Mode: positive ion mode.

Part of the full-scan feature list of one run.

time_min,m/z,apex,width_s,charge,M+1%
16.47,665.617,2.1e1,4,-,-
16.47,556.544,2.0e1,4,-,-
16.47,715.156,1.8e1,4,-,-
16.47,599.489,1.7e1,5,-,-
16.48,583.560,2.5e1,5,-,-
16.48,647.587,2.4e1,4,-,-
16.48,186.148,2.2e1,5,-,-
16.48,549.479,2.1e1,4,-,-
16.48,625.608,2.0e1,4,-,-
16.48,484.448,1.6e1,5,-,-
16.49,622.574,6.0e1,3,-,-
16.49,614.521,3.3e1,8,-,-
16.49,427.270,2.7e1,5,-,-
16.49,551.511,2.7e1,4,-,-
16.49,603.529,2.4e1,5,-,-
16.49,612.480,2.3e1,3,-,-
16.49,129.992,2.3e1,5,-,-
16.49,598.486,2.3e1,4,-,-
16.49,103.962,2.0e1,14,-,-
16.49,545.448,1.6e1,4,-,-
16.50,552.522,6.4e1,6,-,-
16.50,581.545,3.3e1,11,-,-
16.50,226.945,2.7e1,4,-,-
16.50,509.457,1.7e1,3,-,-
16.51,594.549,7.4e1,20,-,-
16.51,620.570,7.4e1,10,-,-
16.51,548.482,4.2e1,4,-,-
16.51,635.574,3.6e1,6,-,-
16.51,265.952,3.3e1,5,-,-
16.51,591.512,3.0e1,11,-,-
16.51,712.608,1.9e1,5,-,-
16.51,471.304,1.9e1,5,-,-
16.51,645.591,1.8e1,7,-,-
16.52,609.564,3.3e1,5,-,-
16.52,146.986,2.8e1,6,-,-
16.52,539.498,2.5e1,5,-,-
16.52,629.536,1.8e1,12,-,-
16.52,304.965,1.7e1,5,-,-
16.52,632.563,6.3e1,8,-,-
16.52,576.506,5.5e1,26,1,41
16.52,554.534,4.6e1,6,-,-
16.52,524.482,4.5e1,4,-,-
16.52,602.520,4.0e1,11,-,-
16.52,658.581,3.6e1,7,-,-
16.52,530.440,1.8e1,3,-,-
16.53,144.986,6.8e1,41,-,-
16.53,538.506,4.1e1,3,-,-
16.53,229.132,3.1e1,5,-,-
16.53,579.521,3.1e1,4,-,-
16.53,215.120,2.8e1,9,-,-
16.53,570.562,2.1e1,8,-,-
16.53,719.659,1.3e1,4,-,-
16.54,564.514,5.9e1,4,-,-
16.54,550.500,4.7e1,7,-,-
16.54,532.455,3.0e1,4,-,-
16.54,593.532,2.8e1,4,-,-
16.54,567.537,2.7e1,4,-,-
16.54,688.639,2.4e1,5,-,-
16.54,498.469,2.1e1,6,-,-
16.54,519.448,1.6e1,3,-,-
16.55,605.536,3.5e1,5,-,-
16.55,563.498,2.6e1,9,-,-
16.55,523.475,2.1e1,5,-,-
16.56,610.573,4.7e1,4,-,-
16.56,534.470,4.1e1,7,-,-
16.56,520.445,2.5e1,6,-,-
16.56,715.131,1.3e1,3,-,-
16.56,505.401,1.3e1,8,-,-
16.57,538.494,5.6e1,4,-,-
16.57,652.615,2.8e1,3,-,-
16.57,589.502,2.2e1,3,-,-
16.57,182.188,2.0e1,4,-,-
16.57,557.436,1.7e1,8,-,-
16.57,644.567,3.9e1,13,-,-
16.57,574.503,3.5e1,5,-,-
16.57,588.501,3.4e1,9,-,-
16.57,229.138,3.1e1,13,-,-
16.57,397.281,1.3e1,3,-,-
16.57,694.634,1.3e1,4,-,-
16.58,620.572,6.7e1,5,1,42
16.58,564.510,5.4e1,11,-,-
16.58,510.476,2.7e1,8,-,-
16.58,633.582,2.6e1,6,-,-
16.58,617.534,2.5e1,9,-,-
16.58,427.273,2.2e1,5,-,-
16.58,471.313,2.0e1,6,-,-
16.58,484.448,1.8e1,9,-,-
16.58,143.964,1.6e1,9,-,-
16.59,606.553,7.3e1,29,1,46
16.59,636.598,5.4e1,7,-,-
16.59,590.526,5.3e1,4,-,-
16.59,536.477,4.4e1,5,-,-
16.59,560.483,3.7e1,4,-,-
16.59,494.440,2.0e1,3,-,-
16.60,609.571,2.7e1,4,-,-
16.60,544.452,1.8e1,6,-,-
16.60,558.455,1.8e1,8,-,-
16.60,514.489,1.5e1,4,-,-
16.61,578.519,5.7e1,5,-,-
16.61,524.478,3.9e1,9,-,-
16.61,674.616,3.6e1,4,-,-
16.61,526.482,3.1e1,5,-,-
16.61,672.587,2.8e1,4,-,-
16.61,690.631,2.3e1,5,-,-
16.61,585.471,1.6e1,7,-,-
16.61,511.473,1.4e1,8,-,-
16.62,622.581,6.3e1,14,-,-
16.62,568.539,5.5e1,22,-,-
16.62,593.551,3.5e1,3,-,-
16.62,485.340,3.0e1,3,1,32
16.63,226.948,4.8e1,12,-,-
16.63,624.595,3.9e1,10,-,-
16.63,587.501,1.9e1,5,-,-
16.63,665.628,1.8e1,4,-,-
16.63,643.534,1.3e1,4,-,-
16.63,453.296,1.3e1,4,-,-
16.63,540.512,3.6e1,3,-,-
16.64,608.573,5.5e1,5,-,-
16.64,519.432,1.5e1,7,-,-
16.65,167.036,6.1e1,3,-,-
16.65,605.531,3.0e1,5,-,-
16.65,658.595,3.0e1,7,-,-
16.65,577.509,2.2e1,3,-,-
16.65,520.240,1.8e1,4,-,-
16.65,687.617,1.3e1,3,-,-
16.66,279.150,6.2e1,3,-,-
16.66,524.486,3.3e1,6,-,-
16.66,644.557,3.3e1,7,-,-
16.66,607.552,3.2e1,6,-,-
16.66,638.616,2.7e1,3,-,-
16.66,532.451,2.0e1,5,-,-
16.66,509.443,1.6e1,4,-,-
16.67,783.517,6.3e1,4,-,-
16.67,648.585,4.8e1,7,1,51
16.67,581.535,2.6e1,2,-,-
16.67,647.585,2.4e1,6,-,-
16.67,700.615,2.0e1,3,-,-
16.67,527.508,1.7e1,6,-,-
16.67,629.540,1.4e1,3,-,-
16.68,567.530,2.7e1,4,-,-
16.68,421.306,1.5e1,4,-,-
16.68,215.120,2.5e1,3,-,-
16.69,394.287,7.1e1,5,-,-
16.69,609.580,3.8e1,7,-,-
16.69,650.604,3.6e1,7,-,-
16.70,616.542,4.0e1,12,-,-
16.70,597.571,2.3e1,5,-,-
16.70,652.632,2.2e1,3,-,-
16.70,698.615,2.1e1,5,-,-
16.70,804.475,1.9e1,4,-,-
16.70,671.575,1.4e1,7,-,-
16.71,534.468,3.7e1,5,-,-
16.71,563.508,2.6e1,6,-,-
16.71,553.521,2.6e1,5,-,-
16.71,677.625,2.1e1,12,-,-
16.72,686.602,2.4e1,8,-,-
16.72,430.887,1.9e1,8,-,-
16.73,620.575,5.7e1,8,-,-
16.73,548.481,4.0e1,13,-,-
16.73,623.583,2.9e1,5,-,-
16.73,559.455,2.0e1,4,-,-
16.74,676.617,3.7e1,4,-,-
16.74,630.555,3.4e1,3,-,-
16.74,535.457,2.8e1,5,-,-
16.74,471.303,2.0e1,4,-,-
16.74,359.222,1.7e1,6,-,-
16.74,616.530,4.4e1,14,-,-
16.74,674.612,3.4e1,4,-,-
16.74,642.548,2.9e1,7,-,-
16.74,684.576,2.3e1,3,-,-
16.75,618.555,6.2e1,7,-,-
16.75,622.588,6.2e1,5,-,-
16.76,634.581,6.3e1,22,-,-
16.76,562.493,5.2e1,12,-,-
16.76,604.543,5.0e1,4,-,-
16.76,646.582,4.9e1,9,-,-
16.76,662.606,4.6e1,11,-,-
16.76,273.163,4.4e1,4,-,-
16.76,621.385,2.7e1,4,-,-
16.76,541.519,2.1e1,4,-,-
16.77,564.514,5.2e1,7,-,-
16.77,158.966,3.9e1,18,-,-
16.77,664.631,3.5e1,6,-,-
16.77,494.433,1.8e1,5,-,-
16.78,554.526,5.3e1,23,-,-
16.78,580.147,3.6e1,6,-,-
16.78,103.963,1.7e1,3,-,-
16.78,362.905,1.5e1,4,-,-
16.79,608.568,7.5e1,7,-,-
16.79,557.055,7.4e1,5,1,51
16.79,632.572,5.5e1,9,-,-
16.79,524.485,5.0e1,7,1,38
16.79,129.990,3.4e1,13,-,-
16.79,546.458,3.1e1,13,-,-
16.79,146.984,2.5e1,15,-,-
16.79,665.613,2.2e1,5,-,-
16.79,570.543,2.2e1,3,-,-
16.79,560.058,1.7e1,4,-,-
16.79,545.081,6.5e1,3,-,-
16.79,648.586,5.7e1,6,-,-
